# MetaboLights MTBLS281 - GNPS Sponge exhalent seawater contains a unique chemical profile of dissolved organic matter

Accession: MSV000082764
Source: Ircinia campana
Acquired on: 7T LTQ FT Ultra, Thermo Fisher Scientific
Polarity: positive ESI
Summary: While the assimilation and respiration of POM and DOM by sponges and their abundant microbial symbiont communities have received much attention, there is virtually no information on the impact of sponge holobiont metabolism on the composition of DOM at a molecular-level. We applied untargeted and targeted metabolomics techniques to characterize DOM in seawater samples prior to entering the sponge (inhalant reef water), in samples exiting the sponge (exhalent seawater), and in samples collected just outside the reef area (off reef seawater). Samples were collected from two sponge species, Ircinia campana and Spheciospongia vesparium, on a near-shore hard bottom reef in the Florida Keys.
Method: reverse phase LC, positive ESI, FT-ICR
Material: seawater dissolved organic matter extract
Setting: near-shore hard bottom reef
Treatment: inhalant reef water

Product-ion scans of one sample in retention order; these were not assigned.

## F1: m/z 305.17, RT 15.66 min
mz: [189.081, 231.010, 241.118, 243.147, 245.016, 247.098, 259.195, 260.251, 261.106, 263.049, 269.135, 277.082, 287.095, 288.010]
intensity: [37, 55, 65, 43, 84, 72, 139, 51, 53, 68, 137, 51, 999, 54]

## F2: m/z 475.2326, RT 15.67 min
mz: [347.037, 393.175, 411.174, 412.225, 413.177, 415.090, 421.069, 429.075, 430.219, 431.305, 439.195, 456.148, 457.088, 458.060]
intensity: [51, 53, 82, 60, 80, 44, 44, 129, 48, 65, 297, 213, 999, 139]

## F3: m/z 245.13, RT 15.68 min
mz: [185.055, 189.006, 198.932, 201.015, 203.019, 213.072, 217.028, 227.160, 228.096, 230.122]
intensity: [46, 294, 27, 45, 999, 23, 67, 355, 28, 20]

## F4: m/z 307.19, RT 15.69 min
mz: [233.151, 237.043, 243.160, 247.219, 251.163, 260.121, 261.004, 263.026, 265.189, 271.103, 279.105, 288.149, 289.076, 290.139]
intensity: [41, 47, 77, 59, 41, 44, 129, 76, 56, 191, 53, 50, 999, 77]

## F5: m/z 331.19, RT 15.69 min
mz: [180.968, 202.980, 249.115, 257.006, 267.133, 271.205, 285.167, 286.097, 286.969, 289.164, 295.181, 303.250, 313.118, 314.149]
intensity: [74, 32, 31, 32, 73, 57, 178, 34, 29, 47, 204, 37, 999, 52]

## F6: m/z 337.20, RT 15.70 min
mz: [189.235, 207.015, 235.192, 273.043, 275.199, 277.158, 283.205, 291.055, 292.221, 301.134, 305.183, 309.083, 319.033, 320.177]
intensity: [52, 48, 235, 48, 51, 51, 61, 105, 54, 214, 92, 57, 999, 101]

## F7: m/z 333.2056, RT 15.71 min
mz: [227.162, 259.124, 269.216, 271.182, 273.202, 275.083, 279.131, 287.051, 289.036, 291.212, 297.120, 305.065, 315.111, 316.244]
intensity: [29, 42, 84, 44, 63, 32, 42, 179, 33, 29, 162, 29, 999, 29]

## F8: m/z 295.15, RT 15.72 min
mz: [223.213, 225.277, 231.099, 235.009, 237.176, 249.030, 250.191, 250.966, 253.078, 259.222, 267.127, 276.157, 277.092, 278.079]
intensity: [46, 37, 120, 125, 35, 205, 73, 84, 53, 174, 78, 82, 999, 82]

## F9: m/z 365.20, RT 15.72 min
mz: [227.181, 283.106, 291.196, 301.299, 303.092, 305.287, 319.057, 320.192, 321.240, 329.072, 337.163, 346.214, 347.063, 348.023]
intensity: [25, 33, 41, 30, 28, 44, 184, 54, 57, 204, 58, 110, 999, 113]

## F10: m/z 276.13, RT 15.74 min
mz: [174.178, 186.110, 216.232, 218.046, 230.173, 231.055, 232.082, 234.178, 240.078, 244.049, 248.142, 258.100, 259.096, 261.321]
intensity: [54, 49, 51, 46, 140, 128, 57, 54, 71, 56, 85, 999, 147, 47]

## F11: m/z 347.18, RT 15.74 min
mz: [269.132, 273.328, 275.182, 283.072, 285.072, 287.125, 301.059, 302.201, 303.162, 311.077, 315.051, 319.214, 329.144, 330.216]
intensity: [44, 54, 42, 62, 46, 96, 175, 50, 67, 167, 49, 77, 999, 41]

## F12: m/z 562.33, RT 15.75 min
mz: [418.327, 481.245, 490.411, 499.215, 502.113, 508.304, 516.068, 517.146, 519.112, 526.263, 527.146, 543.324, 544.242, 545.202]
intensity: [35, 32, 71, 59, 39, 130, 69, 50, 36, 376, 135, 50, 999, 220]
